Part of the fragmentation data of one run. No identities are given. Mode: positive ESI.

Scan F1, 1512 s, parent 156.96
94.26; 16
97.96; 20
106.95; 19
106.99; 18
115.97; 37
118.01; 22
123.48; 17
133.91; 20
133.98; 100
134.95; 30
142.98; 39
143.50; 24
145.49; 34
148.02; 24

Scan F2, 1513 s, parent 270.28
192.99; 26
194.32; 19
201.10; 18
217.93; 18
224.12; 25
226.44; 19
230.92; 24
231.90; 20
239.63; 22
239.92; 18
256.08; 22
256.89; 21
268.41; 17
270.28; 100

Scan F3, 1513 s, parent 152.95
61.40; 30
61.92; 33
96.26; 24
103.49; 34
113.96; 27
117.93; 30
128.02; 25
128.57; 31
132.00; 43
134.94; 100
134.96; 37
140.04; 35
146.57; 25
152.95; 31

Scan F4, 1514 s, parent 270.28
156.88; 24
159.11; 26
166.44; 30
203.91; 24
219.11; 25
228.94; 25
230.44; 25
230.93; 24
235.66; 25
242.89; 34
250.92; 25
269.92; 48
270.16; 31
270.28; 100

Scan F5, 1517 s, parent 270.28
53.72; 28
100.98; 28
124.08; 33
185.10; 36
198.94; 29
199.63; 34
228.19; 46
230.93; 28
231.54; 33
243.91; 37
248.49; 36
268.43; 34
269.91; 30
270.27; 100

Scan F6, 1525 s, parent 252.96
67.47; 43
158.94; 46
167.00; 44
174.44; 45
177.40; 48
185.60; 54
205.12; 53
213.93; 46
216.94; 100
230.93; 83
233.09; 50
234.93; 58
234.95; 83
246.97; 48

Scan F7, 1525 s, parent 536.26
80.36; 24
130.06; 27
194.09; 24
214.31; 23
256.21; 24
384.08; 24
417.27; 26
444.05; 32
508.50; 24
518.17; 28
518.26; 100
519.25; 36
520.54; 32
536.26; 45

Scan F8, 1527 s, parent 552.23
234.15; 14
422.16; 12
456.13; 13
460.48; 13
465.56; 12
481.58; 12
489.02; 14
507.20; 13
508.24; 15
520.31; 15
527.00; 14
534.22; 35
546.74; 16
552.23; 100

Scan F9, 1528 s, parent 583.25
80.73; 15
196.07; 20
199.14; 18
229.12; 18
286.94; 17
297.12; 100
298.12; 24
450.81; 16
512.24; 17
536.88; 16
546.76; 16
562.38; 16
583.26; 65
583.34; 26

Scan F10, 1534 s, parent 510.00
95.10; 47
157.11; 94
177.12; 51
189.13; 50
208.05; 48
368.79; 55
371.27; 76
416.85; 55
443.14; 53
461.46; 49
473.96; 55
481.50; 55
487.55; 50
496.27; 100

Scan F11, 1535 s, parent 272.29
49.59; 32
76.37; 30
151.06; 37
176.93; 30
189.03; 27
212.92; 33
214.93; 34
221.14; 29
230.94; 34
238.84; 27
243.14; 40
244.95; 30
253.91; 33
272.30; 100

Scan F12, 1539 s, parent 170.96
71.64; 55
105.03; 35
115.97; 47
116.93; 48
124.72; 42
128.99; 42
129.05; 38
129.99; 40
130.01; 41
133.98; 44
134.89; 36
134.94; 100
145.97; 41
170.96; 40

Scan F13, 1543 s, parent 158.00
58.61; 27
116.97; 39
124.97; 60
125.47; 24
126.97; 27
132.49; 26
133.98; 100
134.48; 33
134.97; 27
142.98; 51
144.04; 27
149.47; 27
152.96; 26
155.06; 30

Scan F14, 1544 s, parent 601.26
46.89; 11
225.10; 10
239.13; 10
285.12; 14
299.14; 100
300.14; 35
301.15; 14
303.13; 26
430.79; 11
457.81; 11
469.64; 10
530.27; 13
567.22; 14
570.08; 10

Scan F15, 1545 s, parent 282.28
100.08; 54
158.52; 53
183.01; 47
230.93; 50
236.90; 48
237.41; 49
241.94; 51
244.14; 47
251.90; 50
254.54; 49
260.91; 53
269.92; 100
275.90; 57
282.28; 50

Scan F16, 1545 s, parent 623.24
179.10; 40
324.10; 39
325.11; 100
406.06; 43
420.06; 37
489.46; 42
505.87; 42
526.83; 39
528.78; 37
554.73; 38
558.74; 42
558.78; 38
567.69; 37
623.25; 44

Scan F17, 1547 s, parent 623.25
201.50; 23
247.07; 27
258.13; 24
295.36; 26
321.23; 28
325.12; 100
326.11; 31
530.30; 23
537.01; 23
537.24; 27
544.26; 24
575.15; 23
585.85; 24
596.75; 27

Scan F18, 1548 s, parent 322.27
192.96; 15
257.69; 15
260.14; 12
262.11; 12
275.39; 13
289.39; 13
289.63; 16
290.90; 21
299.57; 14
299.90; 13
300.39; 16
307.92; 13
311.40; 13
322.27; 100

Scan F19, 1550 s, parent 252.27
70.97; 36
110.29; 30
161.05; 43
198.93; 48
200.94; 33
209.43; 48
216.94; 50
221.92; 43
234.95; 81
235.45; 33
235.94; 42
236.95; 31
239.92; 31
252.27; 100

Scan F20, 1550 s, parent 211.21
124.98; 72
133.98; 100
142.98; 40
147.46; 50
152.95; 43
153.04; 41
155.85; 41
158.04; 41
162.05; 50
163.06; 47
176.04; 65
176.54; 43
184.96; 66
205.01; 39

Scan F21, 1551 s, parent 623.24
60.96; 19
105.60; 19
136.71; 17
168.30; 24
172.94; 21
252.92; 18
322.27; 100
323.28; 24
325.12; 54
353.85; 20
430.24; 18
476.85; 20
519.08; 20
526.89; 26

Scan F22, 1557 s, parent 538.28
184.08; 26
363.31; 26
386.48; 30
413.27; 43
415.28; 26
433.98; 27
449.26; 27
475.80; 28
498.49; 61
499.01; 28
507.50; 100
510.00; 52
510.50; 28
516.50; 32

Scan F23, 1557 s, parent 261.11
149.06; 23
163.96; 26
198.93; 22
216.94; 24
218.94; 22
220.93; 24
234.96; 21
235.44; 29
237.45; 24
240.96; 21
245.72; 26
248.95; 26
255.94; 26
261.11; 100

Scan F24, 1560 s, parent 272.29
119.08; 9
145.10; 9
163.04; 11
178.11; 9
179.97; 9
192.92; 9
193.00; 9
211.41; 9
226.02; 10
232.93; 17
235.91; 11
239.14; 9
260.93; 10
272.30; 100

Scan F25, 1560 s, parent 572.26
221.13; 36
322.17; 35
367.90; 35
379.31; 39
476.17; 36
525.27; 34
526.30; 35
526.79; 40
536.23; 34
552.24; 38
554.23; 38
570.24; 45
570.55; 37
572.26; 100

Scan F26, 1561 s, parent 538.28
148.00; 39
271.92; 27
318.40; 33
414.25; 40
456.30; 29
472.29; 31
480.48; 53
481.47; 27
489.62; 31
498.49; 74
498.64; 28
520.27; 100
536.08; 30
538.28; 88

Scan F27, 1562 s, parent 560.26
130.08; 36
302.45; 37
363.26; 42
448.97; 44
473.82; 40
492.27; 45
500.82; 35
512.28; 42
537.28; 38
542.51; 40
558.25; 64
560.27; 100
560.35; 34
560.53; 34

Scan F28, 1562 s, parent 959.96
175.57; 16
365.10; 13
462.30; 12
574.25; 12
646.11; 12
670.27; 14
758.17; 17
851.88; 23
863.21; 20
881.12; 17
912.05; 13
913.29; 17
959.75; 14
959.96; 100

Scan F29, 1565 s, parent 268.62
153.44; 94
158.19; 100
199.37; 100
212.77; 96
214.05; 84
217.91; 96
222.93; 98
226.63; 76
234.93; 98
236.96; 94
244.93; 96
245.07; 76
250.19; 92
262.91; 76

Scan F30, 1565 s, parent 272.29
158.19; 54
176.94; 26
203.14; 26
207.41; 28
213.08; 24
214.92; 28
215.10; 25
225.89; 25
243.13; 24
248.90; 25
253.43; 25
270.31; 100
270.34; 47
272.29; 98

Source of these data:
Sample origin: Mus musculus
Acquired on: maXis
Material: intestine
Dataset: Autism MIA mouse model 20140808
Accession: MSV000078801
